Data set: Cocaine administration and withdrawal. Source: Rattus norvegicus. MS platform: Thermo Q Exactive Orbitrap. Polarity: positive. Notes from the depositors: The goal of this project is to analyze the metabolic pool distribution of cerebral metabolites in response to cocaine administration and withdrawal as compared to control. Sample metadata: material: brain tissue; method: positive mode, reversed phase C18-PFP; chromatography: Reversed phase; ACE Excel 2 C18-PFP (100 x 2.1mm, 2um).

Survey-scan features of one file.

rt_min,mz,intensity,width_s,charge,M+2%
2.60,400.0,1.3e5,3,-,-
2.61,357.0,5.5e5,2,1,4
2.61,414.0,1.7e5,2,-,-
2.61,401.0,1.4e5,4,-,-
2.62,568.6,1.3e5,3,-,-
2.62,235.2,5.4e5,2,1,3
2.62,569.3,3.4e5,2,-,-
2.63,344.2,4.1e5,2,1,-
2.63,568.9,2.7e5,3,1,11
2.65,627.7,1.3e5,2,-,-
2.66,195.9,1.7e5,6,-,-
2.66,96.2,3.9e5,3,-,-
2.67,302.3,1.5e5,2,1,-
2.68,449.9,1.9e5,2,1,-
2.69,202.1,1.1e7,2,1,1
2.69,398.7,1.0e6,2,1,-
2.69,367.9,1.5e5,2,1,28
2.70,200.1,3.7e7,2,1,-
2.70,362.0,2.3e6,3,1,-
2.70,364.1,7.7e5,3,1,5
2.70,400.7,6.4e5,2,1,-
2.70,398.1,2.7e5,2,-,-
2.70,931.7,1.2e5,2,-,-
2.71,559.5,1.7e5,3,-,-
2.72,699.1,3.5e5,2,1,11
2.72,669.8,1.5e5,3,1,-
2.73,656.6,3.2e6,2,-,-
2.73,525.5,1.5e6,2,-,-
2.73,874.9,7.4e5,3,1,-
2.73,656.0,3.7e5,2,-,-
2.74,96.0,3.0e5,4,-,-
2.75,166.1,2.7e5,9,-,-
2.75,495.6,1.7e5,3,-,-
2.76,245.1,2.6e5,2,1,7
2.76,550.3,1.6e5,2,-,-
2.76,539.1,3.9e5,2,1,9
2.78,740.0,5.9e5,2,-,-
2.78,592.2,3.8e5,2,1,-
2.78,739.7,3.8e5,5,-,-
2.79,492.2,1.8e5,3,-,-
2.79,652.2,1.3e5,5,-,-
2.80,388.2,3.8e5,2,1,-
2.80,95.5,1.5e5,5,-,-
2.80,654.8,1.5e5,3,-,-
2.80,970.0,6.3e5,4,1,5
2.80,808.7,5.0e5,3,-,-
2.80,673.0,1.5e5,2,-,-
2.80,655.7,1.3e5,3,-,-
2.81,970.2,9.3e5,4,-,-
2.81,510.0,7.4e5,3,1,-
2.81,679.3,2.2e5,3,1,-
2.81,190.1,2.0e5,2,1,-
2.81,698.4,1.3e5,2,1,-
2.82,680.0,1.6e5,2,-,-
2.82,852.7,1.3e5,2,1,-
2.83,682.4,1.9e5,2,-,-
2.84,377.3,4.1e6,2,1,3
2.84,752.5,3.2e5,1,-,-
2.85,651.6,1.2e5,5,-,-
2.86,506.5,9.9e5,2,-,-
2.86,674.6,4.5e5,2,1,9
2.86,236.0,1.7e5,2,-,-
2.86,789.8,1.3e5,2,-,-
2.87,592.5,3.5e5,2,1,-
2.87,789.4,1.2e5,4,-,-
2.87,634.9,4.0e5,3,-,-
2.87,95.9,2.3e5,8,-,-
2.87,667.1,2.2e5,3,1,-
2.88,972.9,3.9e5,4,-,-
2.89,817.9,2.8e5,2,-,-
2.89,624.4,2.0e5,3,1,9
2.89,811.0,2.0e5,3,-,-
2.90,244.0,8.5e6,2,1,-
2.90,246.1,8.1e6,2,1,1
2.90,818.5,2.2e6,2,-,-
2.90,655.0,1.1e6,3,-,-
2.90,546.0,3.0e5,3,-,-
2.90,488.7,1.9e5,2,-,-
2.90,755.9,1.3e5,4,-,-
2.90,375.2,1.2e5,2,1,-
2.91,567.2,1.4e5,4,1,-
2.91,441.8,1.3e5,2,-,-
2.91,641.8,2.5e5,4,-,-
2.91,513.9,1.7e5,2,-,-
2.91,855.6,1.6e5,2,1,-
2.92,877.1,6.5e5,3,-,-
2.92,196.0,3.3e5,4,-,-
2.92,642.1,3.0e5,3,-,-
2.92,197.1,2.5e5,2,-,-
2.93,701.8,2.0e5,2,-,-
2.93,798.4,1.5e5,2,-,-
2.93,647.7,1.4e5,2,-,-
2.93,702.4,2.2e6,2,-,-
2.93,877.7,1.4e6,2,-,-
2.93,585.5,3.6e5,2,1,-
2.93,598.9,1.9e5,2,-,-
2.94,799.2,1.0e6,2,-,-
2.94,432.2,4.1e5,2,1,-
2.94,734.5,1.5e5,2,1,-
2.94,613.7,1.3e5,4,1,-
2.94,599.6,3.1e6,2,-,-
2.94,798.9,1.2e6,2,-,-
2.94,479.8,4.4e5,3,1,-
2.94,612.8,1.4e5,3,-,-
2.95,638.5,4.6e5,3,-,-
2.96,598.9,2.7e5,2,-,-
2.96,724.1,1.7e5,3,1,-
2.96,511.1,1.4e5,3,-,-
2.97,850.9,1.9e5,3,-,-
2.98,682.8,5.8e5,2,1,-
2.98,708.9,3.3e5,2,-,-
2.98,546.4,2.2e5,3,1,13
2.98,531.8,1.3e5,2,1,-
2.99,214.1,1.9e5,2,1,-
2.99,596.1,3.3e6,3,-,-
2.99,477.0,4.6e5,3,-,-
2.99,590.2,3.2e5,3,-,-
2.99,609.3,1.4e5,3,1,-
3.00,794.3,1.5e6,4,-,-
3.00,595.4,5.1e5,3,-,-
3.00,786.5,2.9e5,3,1,-
3.01,743.8,2.6e5,3,-,-
3.01,237.2,1.6e5,2,1,-
3.01,679.4,8.6e5,2,-,-
3.01,543.7,3.4e5,2,-,-
3.01,558.2,3.4e5,2,1,-
3.01,905.7,1.2e5,4,1,-
3.02,744.2,2.7e5,3,-,-
3.02,754.2,1.5e5,2,1,-
3.03,767.4,4.0e5,4,1,-
3.03,639.7,2.5e5,2,-,-
3.03,959.2,2.3e5,4,1,-
3.03,95.4,1.3e5,4,-,-
3.05,771.0,9.0e5,2,-,-
3.05,616.9,2.4e5,2,-,-
3.05,591.7,1.9e5,4,1,-
3.05,589.1,2.8e5,3,-,-
3.06,736.3,5.5e5,2,1,-
3.06,476.3,3.9e5,2,1,6
3.06,981.0,1.3e5,3,1,-
3.07,761.0,4.5e5,2,-,-
3.08,761.6,1.6e6,2,-,-
3.08,813.5,8.4e5,2,-,-
3.08,609.4,8.0e5,4,-,-
3.08,650.9,1.6e5,2,1,-
3.09,609.5,6.3e5,3,-,-
3.09,732.7,5.6e5,3,-,-
3.09,160.2,3.5e5,2,1,-
3.09,376.1,2.1e5,2,1,-
3.09,753.1,1.3e5,4,-,-
3.09,732.5,4.1e5,3,-,-
3.09,976.3,1.9e5,2,-,-
3.09,828.7,1.4e5,3,1,21
3.10,139.2,5.9e5,2,1,-
3.10,822.7,2.9e5,2,1,-
3.10,586.4,2.2e5,3,-,-
3.10,814.9,1.4e5,4,-,-
3.11,234.1,2.4e6,2,1,2
3.11,217.1,1.4e6,2,1,3
3.11,810.9,4.8e5,2,-,-
3.11,662.6,2.7e5,2,1,-
3.11,757.1,2.3e5,3,-,-
3.11,449.6,2.1e5,2,1,-
3.11,239.2,1.8e5,2,-,-
3.11,726.8,1.4e5,2,-,-
3.11,649.2,2.8e5,3,-,-
3.11,811.4,2.7e5,3,1,-
3.12,758.0,2.0e6,3,-,-
3.12,606.5,8.2e5,3,-,-
3.15,95.6,2.3e5,3,-,-
3.15,720.0,2.2e5,3,-,-
3.16,96.8,2.2e6,115,-,-
3.16,102.2,3.5e5,113,-,-
3.18,721.9,4.1e5,3,-,-
3.18,520.3,3.0e5,2,1,6
3.18,902.1,3.3e5,3,-,-
3.19,762.8,1.8e5,3,-,-
3.20,763.3,1.4e5,3,1,-
3.21,719.1,6.2e5,3,-,-
3.21,898.6,5.3e5,3,-,-
3.21,599.4,1.9e5,3,-,-
3.23,994.5,1.3e5,2,-,-
3.23,223.1,1.3e5,2,-,-
3.25,95.9,2.5e5,8,-,-
3.25,192.2,1.6e5,3,1,-
3.26,741.1,1.7e5,3,1,-
3.28,564.3,2.4e5,2,1,9
3.30,152.2,3.2e5,2,1,4
3.30,151.2,1.5e6,3,-,-
3.31,150.2,1.5e5,4,-,-
3.35,760.1,1.2e5,2,1,-
3.37,608.4,1.9e5,2,1,10
3.37,817.7,1.7e5,3,1,-
3.38,186.1,1.7e5,19,-,-
3.38,817.1,1.7e5,3,1,-
3.39,96.1,3.8e5,2,-,-
3.40,204.1,2.2e5,3,-,-
3.41,470.0,4.5e5,2,1,6
3.41,453.4,2.9e5,2,1,-
3.41,475.4,1.5e5,2,1,10
3.42,95.6,1.9e5,15,-,-
3.44,199.0,2.2e6,3,1,-
3.44,448.9,1.4e5,3,-,-
3.45,181.2,7.7e6,3,-,-
3.45,198.0,7.2e6,3,-,-
3.45,182.2,2.1e6,3,1,-
3.45,203.1,6.2e5,3,-,-
3.45,737.6,2.9e5,3,1,-
3.45,596.9,2.2e5,3,-,-
3.45,382.9,2.2e5,3,-,-
3.45,596.0,1.8e5,3,-,-
3.45,597.9,1.4e5,3,1,-
3.45,767.0,1.3e5,4,-,-
3.45,884.1,1.2e5,4,1,-
3.46,180.3,1.2e6,3,-,-
3.46,360.6,9.2e5,2,1,12
3.46,135.2,3.4e5,3,-,-
3.46,594.9,2.3e5,3,-,-
3.46,708.5,1.9e5,2,1,-
3.46,359.5,1.7e5,3,-,-
3.46,849.8,1.6e5,2,-,-
3.46,594.0,1.5e5,3,-,-
3.47,377.6,7.5e5,3,1,9
3.47,445.9,1.3e5,4,-,-
3.52,357.2,2.2e5,2,-,-
3.52,389.3,1.3e5,2,-,-
3.53,96.1,3.9e5,4,-,-
3.56,204.2,1.3e5,3,-,-
3.58,828.9,1.8e5,3,-,-
3.59,379.4,2.6e5,2,-,-
3.61,118.2,3.1e5,113,-,-
3.64,401.3,2.7e5,2,-,-
3.65,280.3,2.1e5,2,1,-
3.69,151.2,1.3e6,2,1,-
3.69,181.9,6.0e5,3,1,-
3.69,300.0,3.2e5,2,1,-
3.69,150.1,6.0e6,2,-,-
3.69,299.0,6.5e5,2,-,-
3.69,167.0,6.3e5,3,-,-
3.69,298.1,2.0e5,3,-,-
3.69,172.2,1.7e5,3,-,-
3.69,429.9,1.3e5,2,-,-
3.71,423.4,2.9e5,2,1,-
3.72,180.1,5.9e5,3,-,-
3.73,163.2,2.2e5,3,-,-
3.76,445.4,2.8e5,2,1,-
3.76,848.7,1.3e5,3,-,-
3.77,849.3,1.5e5,3,-,-
3.78,171.2,2.2e6,3,1,-
3.78,243.1,3.1e5,2,1,6
3.78,340.9,1.9e5,2,1,-
3.80,95.6,1.5e5,5,-,-
3.81,467.4,3.1e5,2,-,-
3.84,318.9,7.5e5,3,-,-
3.84,320.0,3.2e5,3,1,10
3.85,602.9,5.2e5,2,-,-
3.85,301.2,4.5e5,3,-,-
3.85,603.9,4.2e5,2,1,16
3.85,302.2,2.8e5,3,-,-
3.85,300.4,2.3e5,2,-,-
3.87,195.9,3.0e5,30,-,-
3.87,489.4,2.4e5,3,1,-
3.87,318.2,2.1e5,3,-,-
3.89,147.0,1.5e5,6,1,-
3.90,511.4,2.3e5,2,-,-
3.91,212.1,1.6e5,3,-,-
3.94,533.4,2.5e5,2,1,8
3.94,220.0,1.5e5,2,1,-
3.97,366.3,7.0e5,2,1,3
3.98,555.3,1.7e5,2,-,-
4.02,577.5,2.1e5,2,1,-
4.05,599.8,2.0e5,4,-,-
4.06,599.5,1.5e5,2,-,-
4.08,212.1,4.3e5,3,-,-
4.08,139.2,3.3e5,3,1,-
4.09,195.2,2.2e5,4,-,-
4.09,211.4,1.9e5,2,-,-
4.09,213.0,1.4e5,3,1,-
4.09,846.4,2.0e5,4,1,-
4.10,846.1,1.4e5,4,1,-
4.11,908.4,2.2e5,3,1,19
4.11,840.6,1.4e5,3,1,18
4.14,96.0,3.5e5,10,-,-
4.14,449.7,1.2e5,3,-,-
4.14,665.5,1.2e5,2,1,-
4.17,806.5,1.3e5,2,1,-
4.17,811.5,1.8e5,3,-,-
4.17,464.4,1.4e5,2,1,-
4.18,805.8,1.4e5,3,-,-
4.19,864.7,1.6e5,3,-,-
4.20,865.1,1.7e5,3,-,-
4.20,479.2,1.7e5,2,-,-
4.20,870.8,1.7e5,2,1,-
4.20,932.6,3.1e5,2,1,-
4.22,999.4,2.0e5,3,-,-
4.22,493.9,2.0e5,2,-,-
4.25,508.6,2.1e5,2,-,-
4.25,916.9,1.6e5,2,-,-
4.26,972.5,2.1e5,3,-,-
4.26,95.6,1.8e5,5,-,-
4.27,966.5,2.9e5,2,-,-
4.27,523.2,2.5e5,2,-,-
4.27,979.5,1.6e5,3,1,21
4.28,966.1,2.4e5,2,1,11
4.28,198.1,2.0e5,3,-,-
4.28,979.1,1.8e5,3,1,19
4.29,537.9,2.0e5,2,-,-
4.31,552.6,2.1e5,2,-,-
4.33,567.3,2.5e5,2,-,-
4.35,581.9,1.9e5,2,-,-
4.37,920.7,2.4e5,2,1,-
4.37,914.8,2.0e5,3,-,-
4.38,909.0,1.4e5,2,1,-
4.47,242.0,1.6e6,2,1,6
4.47,256.2,4.0e5,2,-,-
4.47,798.0,1.4e5,2,1,-
4.48,225.2,7.1e5,3,-,-
4.48,256.9,1.5e5,2,1,15
4.48,226.1,8.4e5,2,-,-
4.48,227.1,3.5e5,2,1,-
4.48,209.2,3.0e5,2,-,-
4.49,199.1,3.3e5,3,1,-
4.53,95.6,2.0e5,2,-,-
4.56,408.3,2.5e5,3,1,5
4.66,95.4,1.3e5,11,-,-
4.69,256.0,4.5e5,2,1,6
4.69,239.2,1.9e5,2,1,9
4.71,158.2,5.1e5,2,1,-
4.73,396.0,2.2e5,2,1,-
4.75,95.7,3.0e5,8,-,-
4.76,279.1,2.0e5,2,1,-
4.78,952.2,1.2e5,4,-,-
4.81,928.6,1.2e5,4,-,-
4.82,995.6,1.8e5,3,-,-
4.82,956.5,1.8e5,3,-,-
4.82,913.7,1.4e5,3,-,-
4.82,894.6,1.3e5,3,-,-
4.84,915.1,1.5e5,2,-,-
4.84,225.3,3.7e5,2,1,-
4.86,186.2,2.2e5,3,-,-
4.90,374.8,1.6e5,3,1,-
4.94,209.2,4.7e5,2,1,-
4.97,468.1,3.1e5,2,1,-
5.00,198.9,2.5e5,26,-,-
5.04,330.0,1.7e5,2,1,-
5.05,311.3,6.2e5,2,1,-
5.05,288.3,1.4e5,3,-,-
5.05,217.1,1.3e5,3,-,-
5.05,306.2,5.0e6,3,1,2
5.05,289.0,8.5e5,2,1,-
5.08,400.4,1.3e5,2,1,-
5.09,341.8,3.0e5,2,1,-
5.09,540.2,2.3e5,2,1,10
5.09,426.4,1.3e5,2,-,-
5.10,196.8,1.5e5,18,-,-
5.11,283.3,1.3e5,2,-,-
5.11,246.1,1.9e5,3,1,-
5.11,277.8,1.7e5,2,-,-
5.11,229.2,1.4e5,2,1,-
5.13,260.1,1.4e5,2,-,-
5.13,383.0,1.2e5,2,-,-
5.14,324.4,2.3e6,2,1,4
5.14,323.4,3.2e5,2,-,-
5.14,346.3,2.1e5,2,1,-
5.15,90.1,3.2e5,151,-,-
5.16,332.0,6.0e5,2,1,-
5.16,337.3,3.2e5,2,1,-
5.18,612.2,1.5e5,3,1,19
5.18,426.3,1.5e5,3,-,-
5.18,87.1,4.8e5,16,1,3
5.18,102.2,3.6e5,14,1,-
5.18,426.2,1.6e5,3,1,-
5.19,164.9,1.8e5,17,-,-
5.23,378.2,1.2e7,2,1,4
5.23,361.1,3.2e6,2,1,2
5.23,383.4,1.6e6,2,1,4
5.23,360.5,5.1e5,2,-,-
5.23,330.0,2.4e5,4,1,-
5.23,313.1,1.5e5,2,-,-
5.24,329.9,2.9e5,3,1,-
5.24,335.2,1.7e5,2,1,-
5.25,279.1,3.1e5,3,1,-
5.25,334.1,2.6e5,2,-,-
5.25,301.2,1.2e5,4,1,-
5.25,339.3,1.6e5,2,-,-
5.32,206.2,1.3e5,2,-,-
5.32,290.1,1.4e5,4,1,-
5.32,186.1,1.3e5,6,-,-
5.35,542.3,1.7e5,2,1,-
5.36,450.2,1.4e7,3,1,5
5.36,433.1,4.6e6,2,1,3
5.36,455.4,3.1e6,2,1,4
5.36,522.1,1.5e5,2,1,-
5.36,492.1,2.2e5,3,1,-
5.39,368.2,1.9e5,2,-,-
5.39,494.3,1.8e5,2,1,15
5.41,714.2,2.8e5,2,1,16
5.41,318.2,1.4e5,3,-,-
5.41,719.5,1.3e5,3,1,-
5.43,544.4,1.9e5,2,1,-
